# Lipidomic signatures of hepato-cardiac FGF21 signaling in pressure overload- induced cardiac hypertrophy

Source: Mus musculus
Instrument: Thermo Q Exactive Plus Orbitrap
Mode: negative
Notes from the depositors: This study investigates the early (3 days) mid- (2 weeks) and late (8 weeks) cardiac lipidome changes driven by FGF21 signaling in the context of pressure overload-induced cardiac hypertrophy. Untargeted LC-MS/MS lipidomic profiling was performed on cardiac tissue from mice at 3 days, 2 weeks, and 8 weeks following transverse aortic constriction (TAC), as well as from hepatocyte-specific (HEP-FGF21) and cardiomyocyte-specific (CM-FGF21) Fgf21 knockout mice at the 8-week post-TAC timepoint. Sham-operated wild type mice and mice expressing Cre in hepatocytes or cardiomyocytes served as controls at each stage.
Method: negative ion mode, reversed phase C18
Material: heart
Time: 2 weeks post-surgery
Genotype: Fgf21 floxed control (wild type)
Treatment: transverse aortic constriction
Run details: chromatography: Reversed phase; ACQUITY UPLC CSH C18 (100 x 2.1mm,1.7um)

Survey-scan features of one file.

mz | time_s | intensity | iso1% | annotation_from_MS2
258.901 | 29 | 1.6e6 | - |
180.972 | 33 | 1.1e6 | - |
206.988 | 33 | 7.2e5 | - |
159.974 | 35 | 1.5e6 | - |
158.977 | 37 | 4.4e7 | 2 |
272.959 | 37 | 1.3e7 | 23 |
159.978 | 37 | 4.6e6 | - |
160.934 | 37 | 1.6e6 | - |
173.029 | 37 | 1.0e6 | 13 |
386.940 | 39 | 9.5e5 | 42 |
307.907 | 39 | 9.0e5 | - |
242.906 | 39 | 5.1e5 | - |
173.925 | 39 | 4.2e5 | - |
297.153 | 44 | 4.1e5 | 19 |
293.176 | 45 | 2.7e7 | 18 |
431.184 | 45 | 7.6e6 | 18 |
236.105 | 45 | 3.3e6 | 14 |
393.102 | 45 | 2.8e6 | 15 |
221.154 | 45 | 1.5e6 | 15 | C14H21O2-
195.138 | 45 | 1.4e6 | 14 |
309.171 | 45 | 6.3e5 | 20 |
220.146 | 45 | 5.1e5 | 10 |
239.129 | 45 | 3.2e6 | 13 |
207.138 | 45 | 2.5e6 | 13 |
201.858 | 47 | 2.0e6 | 7 |
198.864 | 47 | 1.0e6 | - |
202.856 | 47 | 5.4e5 | 5 |
200.858 | 48 | 8.9e6 | - |
258.901 | 48 | 3.2e6 | - |
259.901 | 48 | 7.1e5 | 10 |
311.169 | 49 | 1.4e6 | 18 | C17H27O3S-
199.850 | 52 | 8.7e5 | 19 |
193.926 | 52 | 4.1e5 | - |
186.103 | 53 | 4.3e5 | - |
325.185 | 54 | 1.3e6 | 18 | C18H29O3S-
215.845 | 54 | 4.3e5 | - |
612.331 | 56 | 1.3e7 | 32 | LPC 22:6, C30H50NO7P [M+HCOO]-
524.279 | 58 | 1.1e7 | 30 | LPE 22:6, C27H44NO7P [M-H]-
508.268 | 58 | 1.5e6 | 25 |
588.331 | 60 | 4.2e6 | 33 | LPC 20:4, C28H50NO7P [M+HCOO]-
538.316 | 60 | 7.8e5 | 31 |
193.926 | 60 | 4.5e5 | - |
552.274 | 61 | 6.3e5 | 30 |
614.347 | 61 | 6.2e5 | 31 | LPC 22:5, C30H52NO7P [M+HCOO]-
500.279 | 62 | 1.3e6 | 25 |
564.331 | 62 | 2.9e7 | 29 | LPC 18:2, C26H50NO7P [M+HCOO]-
504.310 | 62 | 4.9e5 | 27 | C25H47NO7P-
339.200 | 63 | 7.9e5 | 20 |
476.279 | 64 | 1.5e6 | 23 | C23H44NO7P [M-H]-
526.315 | 65 | 5.1e5 | 22 |
193.926 | 66 | 4.6e5 | - |
590.347 | 68 | 1.0e6 | 35 | LPC 20:3, C28H52NO7P [M+HCOO]-
199.850 | 68 | 6.5e5 | 23 |
259.901 | 69 | 4.3e5 | - |
193.926 | 70 | 4.8e5 | - |
200.858 | 70 | 5.9e6 | - |
464.279 | 70 | 3.6e6 | 21 |
258.901 | 70 | 2.0e6 | 3 |
198.864 | 70 | 6.4e5 | - |
473.283 | 74 | 9.0e5 | 37 | C28H42O4P-
540.331 | 76 | 1.1e8 | 27 |
1035.664 | 76 | 2.4e6 | 49 |
480.310 | 76 | 2.0e6 | 26 |
689.260 | 76 | 7.8e5 | 31 |
654.309 | 76 | 6.7e5 | 37 |
193.926 | 76 | 5.9e5 | - |
186.103 | 76 | 5.1e5 | - |
174.955 | 77 | 1.3e6 | - |
688.262 | 77 | 5.6e5 | - |
1061.681 | 77 | 4.1e5 | 56 |
566.347 | 79 | 9.3e6 | 29 | LPC 18:1, C26H52NO7P [M+HCOO]-
159.974 | 79 | 4.8e5 | 9 |
452.279 | 80 | 4.2e6 | 23 | LPE 16:0, C21H44NO7P [M-H]-
259.901 | 84 | 4.4e5 | - |
478.294 | 84 | 8.9e5 | 26 | LPE 18:1, C23H46NO7P [M-H]-
526.352 | 90 | 5.1e5 | 27 |
554.347 | 90 | 2.1e6 | 26 |
436.284 | 91 | 8.8e5 | 22 |
198.864 | 93 | 7.3e5 | - |
462.300 | 95 | 4.6e5 | 27 |
200.858 | 99 | 6.7e6 | - |
258.901 | 99 | 2.4e6 | - |
201.858 | 99 | 1.5e6 | - |
259.901 | 99 | 5.4e5 | - |
199.850 | 101 | 7.7e5 | - |
186.103 | 107 | 5.3e5 | - |
342.856 | 107 | 4.4e5 | - |
716.294 | 107 | 4.3e5 | - |
1091.727 | 108 | 9.2e5 | 59 |
174.955 | 108 | 8.3e5 | - |
568.362 | 108 | 6.2e7 | 29 | LPC 18:0, C26H54NO7P [M+HCOO]-
508.341 | 108 | 1.0e6 | 24 | C25H51NO7P-
717.291 | 108 | 6.0e5 | - |
193.926 | 108 | 5.2e5 | - |
193.926 | 111 | 4.9e5 | - |
594.378 | 112 | 4.8e5 | 29 | LPC 20:1, C28H56NO7P [M+HCOO]-
427.159 | 114 | 9.3e5 | - |
480.310 | 114 | 6.1e6 | 25 |
258.901 | 115 | 2.5e6 | - |
199.850 | 116 | 6.4e5 | 20 |
159.974 | 122 | 5.6e5 | 8 |
582.379 | 131 | 1.2e6 | 29 | LPC 19:0, C27H56NO7P [M+HCOO]-
464.315 | 132 | 6.6e5 | 24 |
465.305 | 156 | 1.2e6 | 29 |
199.850 | 157 | 7.4e5 | - |
596.394 | 160 | 1.7e6 | 30 | LPC 20:0, C28H58NO7P [M+HCOO]-
441.204 | 167 | 4.9e5 | 31 |
355.159 | 174 | 8.8e5 | 13 |
342.856 | 179 | 5.1e5 | - |
158.974 | 180 | 1.2e7 | 3 |
457.227 | 180 | 4.8e6 | 24 |
159.974 | 180 | 1.4e6 | 6 |
341.858 | 180 | 4.2e5 | - |
381.175 | 181 | 9.4e5 | 18 |
156.980 | 181 | 6.0e5 | - |
557.152 | 181 | 4.2e5 | 40 |
200.858 | 181 | 1.2e7 | - |
201.858 | 181 | 2.8e6 | 6 |
198.864 | 181 | 1.3e6 | - |
202.856 | 181 | 6.6e5 | - |
258.901 | 182 | 4.6e6 | - |
259.901 | 182 | 1.1e6 | - |
256.907 | 182 | 4.2e5 | - |
199.850 | 198 | 8.7e5 | 22 |
258.901 | 214 | 2.2e6 | - |
624.426 | 215 | 5.3e5 | 31 |
865.504 | 216 | 3.2e6 | 52 |
407.249 | 219 | 3.0e6 | 12 |
841.504 | 228 | 5.0e5 | 59 | C48H75O10P [M-H]-
258.901 | 229 | 2.2e6 | - |
383.191 | 230 | 9.2e5 | 14 |
867.520 | 232 | 6.8e5 | 56 | C50H77O10P [M-H]-
817.504 | 235 | 3.3e6 | 52 | PG 40:8, C46H75O10P [M-H]-
259.901 | 239 | 5.4e5 | - |
793.504 | 248 | 4.2e5 | 51 | PG 38:6, C44H75O10P [M-H]-
769.504 | 257 | 1.8e6 | 46 | PG 36:4, C42H75O10P [M-H]-
896.547 | 260 | 6.0e5 | 56 | C50H78NO8P [M+HCOO]-
872.546 | 272 | 3.7e6 | 51 | PC 40:9, C48H78NO8P [M+HCOO]-
808.494 | 274 | 4.8e5 | 55 | PE 42:11, C47H72NO8P [M-H]-
258.901 | 279 | 2.2e6 | - |
857.520 | 279 | 5.9e5 | 44 | PI 36:4, C45H79O13P [M-H]-
819.520 | 281 | 1.2e6 | 51 | PG 40:7, C46H77O10P [M-H]-
652.457 | 281 | 4.6e5 | 44 | LPC 24:0, C32H66NO7P [M+HCOO]-
798.530 | 286 | 6.7e5 | - |
784.494 | 287 | 7.5e6 | 50 | PE 40:9, C45H72NO8P [M-H]-
922.562 | 287 | 3.5e6 | 54 | PC 44:12, C52H80NO8P [M+HCOO]-
215.845 | 289 | 4.2e5 | - |
844.515 | 289 | 7.2e5 | 49 |
848.546 | 291 | 2.7e6 | 49 | PC 38:7, C46H78NO8P [M+HCOO]-
719.536 | 291 | 6.4e5 | 41 | SM 32:1;O2, C37H75N2O6P [M+HCOO]-
258.901 | 296 | 1.7e6 | 3 |
822.531 | 297 | 4.1e6 | 49 | PC 36:6, C44H76NO8P [M+HCOO]-
881.520 | 298 | 1.6e6 | 51 |
824.546 | 302 | 8.9e6 | 48 |
174.955 | 302 | 4.1e5 | - |
769.503 | 302 | 5.2e5 | 48 | PG 36:4, C42H75O10P [M-H]-
745.552 | 303 | 4.1e6 | 44 | SM 34:2;O2, C39H77N2O6P [M+HCOO]-
342.856 | 304 | 5.0e5 | - |
834.509 | 305 | 1.5e6 | 53 | PE 44:12, C49H74NO8P [M-H]-
186.103 | 305 | 5.5e5 | - |
898.562 | 307 | 2.9e6 | 61 | PC 42:10, C50H80NO8P [M+HCOO]-
760.493 | 309 | 9.5e5 | 49 | PE 38:7, C43H72NO8P [M-H]-
810.509 | 309 | 6.3e5 | 52 | PE 42:10, C47H74NO8P [M-H]-
860.546 | 309 | 5.0e5 | 49 | PC 39:8, C47H78NO8P [M+HCOO]-
771.519 | 310 | 1.3e6 | 49 |
848.546 | 312 | 8.3e6 | 51 | PC 38:7, C46H78NO8P [M+HCOO]-
924.578 | 314 | 8.9e5 | 58 | PC 44:11, C52H82NO8P [M+HCOO]-
258.901 | 315 | 8.6e5 | - |
734.478 | 315 | 1.0e6 | 45 | PE 36:6, C41H70NO8P [M-H]-
798.530 | 317 | 5.6e5 | 43 | PC 34:4, C42H76NO8P [M+HCOO]-
857.520 | 319 | 3.5e6 | 50 |
736.493 | 321 | 7.7e5 | 40 |
793.503 | 322 | 6.8e5 | 55 | PG 38:6, C44H75O10P [M-H]-
874.561 | 323 | 9.5e7 | 52 |
828.519 | 323 | 4.4e5 | - |
768.498 | 323 | 1.4e6 | 51 |
814.540 | 324 | 7.2e5 | - | C47H78NO8P [M-H]-
760.493 | 325 | 7.0e6 | 45 | PE 38:7, C43H72NO8P [M-H]-
810.509 | 325 | 1.5e6 | 57 | PE 42:10, C47H74NO8P [M-H]-
1023.491 | 325 | 5.4e5 | - |
883.535 | 329 | 3.0e6 | 49 |
774.530 | 330 | 2.1e6 | 45 |
885.541 | 330 | 4.3e5 | - |
848.546 | 331 | 1.8e6 | 48 | PC 38:7, C46H78NO8P [M+HCOO]-
833.520 | 332 | 2.4e6 | 46 | PI 34:2, C43H79O13P [M-H]-
733.551 | 335 | 2.0e6 | 42 | SM 33:1;O2, C38H77N2O6P [M+HCOO]-
200.858 | 335 | 1.1e6 | - |
836.525 | 335 | 5.5e5 | 47 | C49H76NO8P [M-H]-
836.545 | 338 | 8.1e6 | 50 |
159.974 | 340 | 4.9e5 | - |
859.535 | 341 | 2.3e6 | - | PI 36:3, C45H81O13P [M-H]-
860.538 | 343 | 1.1e6 | - |
935.438 | 343 | 1.1e6 | 59 |
820.514 | 345 | 3.8e6 | 50 |
769.503 | 345 | 7.3e5 | - |
786.509 | 346 | 8.1e7 | 51 | PE 40:8, C45H74NO8P [M-H]-
886.434 | 346 | 4.8e6 | 59 |
850.561 | 347 | 1.3e7 | 52 | PC 38:6, C46H80NO8P [M+HCOO]-
900.577 | 347 | 7.7e5 | 62 | PC 42:9, C50H82NO8P [M+HCOO]-
824.546 | 349 | 4.6e6 | 53 | PC 36:5, C44H78NO8P [M+HCOO]-
159.974 | 349 | 4.6e5 | - |
800.546 | 350 | 5.6e6 | 50 | PC 34:3, C42H78NO8P [M+HCOO]-
736.494 | 351 | 1.0e6 | 42 | PE 36:5, C41H72NO8P [M-H]-
876.577 | 353 | 3.9e6 | 52 |
846.530 | 353 | 2.2e6 | 53 |
763.562 | 354 | 2.2e6 | 41 |
760.493 | 354 | 1.0e6 | 49 | C43H72NO8P [M-H]-
174.955 | 354 | 4.3e5 | - |
718.483 | 356 | 1.7e6 | 48 | C41H70NO7P [M-H]-
200.858 | 356 | 5.8e5 | - |
862.562 | 357 | 2.3e6 | 51 | PC 39:7, C47H80NO8P [M+HCOO]-
745.504 | 361 | 1.8e7 | 44 |
858.566 | 361 | 1.5e6 | 54 |
826.562 | 363 | 4.3e7 | 49 |
748.493 | 363 | 1.4e6 | 48 |
812.546 | 364 | 1.1e6 | 45 |
975.491 | 364 | 4.2e5 | 66 |
712.493 | 368 | 6.6e5 | 45 | PE 34:3, C39H72NO8P [M-H]-
871.535 | 370 | 1.1e6 | 46 | PI 37:4, C46H81O13P [M-H]-
744.499 | 370 | 1.0e6 | - |
762.509 | 372 | 8.0e6 | 45 |
812.525 | 372 | 2.8e6 | 49 | C47H76NO8P [M-H]-
736.493 | 373 | 1.5e6 | 45 | PE 36:5, C41H72NO8P [M-H]-
838.561 | 374 | 5.1e5 | - | PC 37:5, C45H80NO8P [M+HCOO]-
860.582 | 375 | 4.6e5 | 60 | C49H83NO9P-
258.901 | 378 | 7.0e5 | - |
201.858 | 378 | 5.4e5 | - |
200.858 | 378 | 2.4e6 | - |
212.910 | 378 | 6.4e5 | - |
342.856 | 378 | 6.1e5 | - |
788.545 | 379 | 2.1e6 | 38 |
156.980 | 379 | 6.5e5 | - |
822.530 | 381 | 4.4e6 | 45 |
937.454 | 381 | 2.1e6 | 57 |
888.450 | 381 | 1.9e6 | 58 |
787.540 | 381 | 1.5e6 | - |
923.438 | 381 | 1.3e6 | 53 |
874.434 | 381 | 1.1e6 | 57 |
911.438 | 381 | 7.1e5 | - |
530.271 | 381 | 6.6e5 | 32 |
788.525 | 382 | 2.1e7 | 50 | PE 40:7, C45H76NO8P [M-H]-
158.974 | 382 | 1.4e7 | 4 |
774.509 | 382 | 1.4e7 | 46 |
762.509 | 382 | 8.2e6 | 46 | PE 38:6, C43H74NO8P [M-H]-
745.503 | 382 | 5.8e6 | 41 | PG 34:2, C40H75O10P [M-H]-
485.273 | 382 | 5.7e6 | 25 |
773.535 | 382 | 4.7e6 | 47 | PG 36:2, C42H79O10P [M-H]-
772.523 | 382 | 4.2e6 | - |
514.276 | 382 | 3.8e6 | 33 |
744.498 | 382 | 3.8e6 | - |
786.509 | 382 | 2.2e6 | 50 | PE 40:8, C45H74NO8P [M-H]-
733.503 | 382 | 2.0e6 | 46 | PG 33:1, C39H75O10P [M-H]-
159.974 | 382 | 1.7e6 | 9 |
847.534 | 382 | 1.2e6 | 49 | PI 35:2, C44H81O13P [M-H]-
712.493 | 382 | 8.0e5 | 50 | PE 34:3, C39H72NO8P [M-H]-
846.530 | 382 | 7.7e5 | - |
802.539 | 382 | 7.5e5 | - | C46H77NO8P-
800.524 | 382 | 6.3e5 | 46 |
766.540 | 382 | 4.9e5 | 48 |
820.514 | 382 | 4.7e5 | 46 |
936.456 | 382 | 4.2e5 | - |
804.519 | 384 | 1.0e7 | 51 |
694.482 | 384 | 1.2e6 | 40 | C39H70NO7P [M-H]-
964.538 | 384 | 7.1e5 | 54 |
687.546 | 384 | 4.1e5 | - |
747.567 | 385 | 1.8e7 | 43 |
850.561 | 388 | 2.7e8 | 52 | PC 38:6, C46H80NO8P [M+HCOO]-
790.541 | 388 | 1.9e6 | 48 |
840.533 | 388 | 4.9e5 | 56 |
738.509 | 390 | 1.7e7 | 42 | PE 36:4, C41H74NO8P [M-H]-
770.514 | 392 | 4.3e7 | 49 |
999.491 | 392 | 4.2e5 | - |
870.439 | 394 | 7.1e5 | 61 |
909.551 | 396 | 6.3e6 | 53 |
750.530 | 396 | 2.3e6 | 48 | PC 30:0, C38H76NO8P [M+HCOO]-
919.443 | 396 | 4.6e5 | 55 |
830.535 | 398 | 1.7e6 | 53 |
876.577 | 401 | 2.7e7 | 54 | PC 40:7, C48H82NO8P [M+HCOO]-
814.561 | 401 | 9.5e5 | 49 | PC 35:3, C43H80NO8P [M+HCOO]-
744.498 | 401 | 8.3e5 | - |
773.582 | 405 | 2.3e6 | 45 | SM 36:2;O2, C41H81N2O6P [M+HCOO]-
186.103 | 405 | 4.6e5 | - |
158.974 | 408 | 3.9e6 | - |
200.858 | 410 | 7.1e5 | - |
790.540 | 410 | 4.5e5 | - |
810.567 | 411 | 5.3e5 | 51 |
776.545 | 411 | 4.0e6 | 47 |
732.498 | 412 | 1.2e6 | 51 |
937.454 | 412 | 4.2e5 | 68 |
892.535 | 413 | 5.5e6 | 55 |
934.456 | 413 | 1.2e6 | 65 |
834.530 | 416 | 6.1e7 | 51 | PS 40:6, C46H78NO10P [M-H]-
759.519 | 416 | 7.5e5 | 45 | PG 35:2, C41H77O10P [M-H]-
902.592 | 417 | 6.4e5 | - | PC 42:8, C50H84NO8P [M+HCOO]-
826.562 | 419 | 8.0e7 | 50 |
862.434 | 419 | 6.4e6 | 59 |
766.539 | 419 | 7.9e5 | - |
766.520 | 419 | 6.9e5 | 44 |
780.518 | 421 | 4.9e5 | - |
911.438 | 422 | 4.6e5 | - |
762.509 | 423 | 2.3e8 | 48 | PE 38:6, C43H74NO8P [M-H]-
885.550 | 426 | 1.6e8 | 51 | PI 38:4, C47H83O13P [M-H]-
985.476 | 426 | 1.6e6 | 68 |
821.535 | 426 | 8.9e5 | 54 |
746.514 | 428 | 1.3e6 | - |
852.577 | 428 | 2.9e7 | 51 | PC 38:5, C46H82NO8P [M+HCOO]-
720.498 | 429 | 2.1e6 | 61 |
580.495 | 429 | 4.1e5 | 56 | C35H66NO5-
758.514 | 430 | 5.1e5 | - |
911.566 | 431 | 3.0e6 | 60 | PI 40:5, C49H85O13P [M-H]-
749.582 | 431 | 2.0e6 | 45 | SM 34:0;O2, C39H81N2O6P [M+HCOO]-
864.577 | 431 | 1.2e6 | 43 | PC 39:6, C47H82NO8P [M+HCOO]-
818.535 | 431 | 4.3e5 | - | C46H77NO9P-
772.530 | 434 | 7.8e5 | 64 | C45H76NO7P [M-H]-
888.450 | 435 | 5.2e6 | 59 |
788.525 | 436 | 2.1e8 | 50 | PE 40:7, C45H76NO8P [M-H]-
834.566 | 437 | 2.6e7 | 53 |
742.541 | 437 | 1.2e6 | 41 |
878.593 | 438 | 1.0e6 | 56 | PC 40:6, C48H84NO8P [M+HCOO]-
802.561 | 439 | 1.4e8 | 49 |
861.551 | 439 | 1.5e7 | 48 | PI 36:2, C45H83O13P [M-H]-
747.519 | 440 | 9.4e7 | 45 |
847.444 | 441 | 1.5e6 | 48 |
810.530 | 445 | 3.4e6 | - |
752.550 | 445 | 6.1e5 | 37 |
812.537 | 445 | 5.3e5 | 20 |
811.533 | 448 | 1.6e6 | - |
722.514 | 449 | 2.1e6 | 42 |
761.582 | 449 | 1.1e6 | 45 |
864.577 | 450 | 1.0e7 | 54 | PC 39:6, C47H82NO8P [M+HCOO]-
159.974 | 450 | 4.7e5 | - |
828.578 | 450 | 4.7e7 | 50 |
860.582 | 450 | 4.5e6 | 51 | C49H83NO9P-
814.541 | 452 | 2.5e6 | 51 | PE 42:8, C47H78NO8P [M-H]-
836.546 | 453 | 1.9e6 | 51 | PS 40:5, C46H80NO10P [M-H]-
738.510 | 455 | 2.8e7 | 43 | PE 36:4, C41H74NO8P [M-H]-
848.546 | 455 | 9.2e6 | 50 |
838.434 | 455 | 1.4e6 | 41 |
797.535 | 458 | 7.2e5 | 54 | PG 38:4, C44H79O10P [M-H]-
159.974 | 458 | 4.7e5 | - |
764.544 | 458 | 2.1e6 | 44 |
836.582 | 462 | 1.6e7 | 51 |
786.530 | 467 | 2.4e6 | 44 | PS 36:2, C42H78NO10P [M-H]-
865.453 | 467 | 1.1e6 | - |
764.525 | 467 | 3.6e7 | 48 | PE 38:5, C43H76NO8P [M-H]-
776.524 | 467 | 1.8e6 | 47 |
913.454 | 467 | 6.4e5 | 64 |
186.103 | 468 | 4.4e5 | - |
864.450 | 469 | 2.0e6 | - |
878.593 | 469 | 8.2e5 | 54 | PC 40:6, C48H84NO8P [M+HCOO]-
787.598 | 470 | 4.3e5 | 51 |
852.577 | 471 | 5.8e6 | 51 | PC 38:5, C46H82NO8P [M+HCOO]-
862.598 | 472 | 2.4e6 | 54 |
159.974 | 472 | 5.2e5 | - |
791.565 | 473 | 6.1e5 | 23 |
810.566 | 475 | 5.4e6 | 50 |
714.509 | 475 | 2.2e7 | 44 |
814.434 | 475 | 1.5e6 | 49 |
790.561 | 475 | 1.3e6 | - |
790.540 | 476 | 3.3e6 | 47 | PE 40:6, C45H78NO8P [M-H]-
895.443 | 476 | 6.0e5 | - |
1462.028 | 477 | 1.3e6 | 87 |
159.974 | 477 | 4.9e5 | - |
846.439 | 478 | 1.7e7 | - |
887.566 | 479 | 1.1e7 | 53 |
746.514 | 480 | 2.6e8 | 48 |
844.444 | 480 | 9.4e5 | 50 |
911.566 | 480 | 4.3e5 | 63 |
847.442 | 481 | 9.7e6 | 32 |
1494.033 | 481 | 4.2e6 | 85 |
776.524 | 488 | 2.6e7 | 48 |
840.577 | 488 | 3.8e6 | 50 |
855.596 | 488 | 7.2e5 | 38 |
876.449 | 488 | 1.6e6 | 64 |
840.450 | 488 | 1.5e6 | 58 |
825.549 | 489 | 9.2e5 | - |
200.858 | 491 | 9.0e5 | - |
740.525 | 491 | 2.0e7 | 46 | PE 36:3, C41H76NO8P [M-H]-
824.546 | 491 | 2.0e6 | - |
775.539 | 493 | 2.6e6 | - |
875.462 | 493 | 4.4e5 | - |
772.530 | 495 | 1.1e8 | 51 | C45H76NO7P [M-H]-
872.455 | 495 | 1.1e7 | 62 |
899.567 | 495 | 1.5e6 | 53 |
867.596 | 495 | 5.0e5 | - |
870.461 | 495 | 5.6e5 | 53 |
802.540 | 496 | 1.2e6 | 53 |
200.858 | 497 | 1.1e6 | - |
866.593 | 497 | 7.4e5 | - | PC 39:5, C47H84NO8P [M+HCOO]-
850.562 | 498 | 4.3e5 | 60 |
921.459 | 499 | 9.4e5 | 61 |
786.567 | 502 | 3.5e6 | 47 | C43H81NO9P-
812.583 | 502 | 2.0e6 | 47 | C44H82NO7P [M+HCOO]-
748.530 | 504 | 6.6e6 | 46 |
836.546 | 505 | 8.4e5 | 57 |
764.525 | 506 | 6.8e6 | 47 | PE 38:5, C43H76NO8P [M-H]-
812.547 | 506 | 1.4e6 | 48 |
186.103 | 506 | 4.7e5 | - |
848.582 | 508 | 8.9e5 | 52 |
816.578 | 509 | 7.2e6 | 48 |
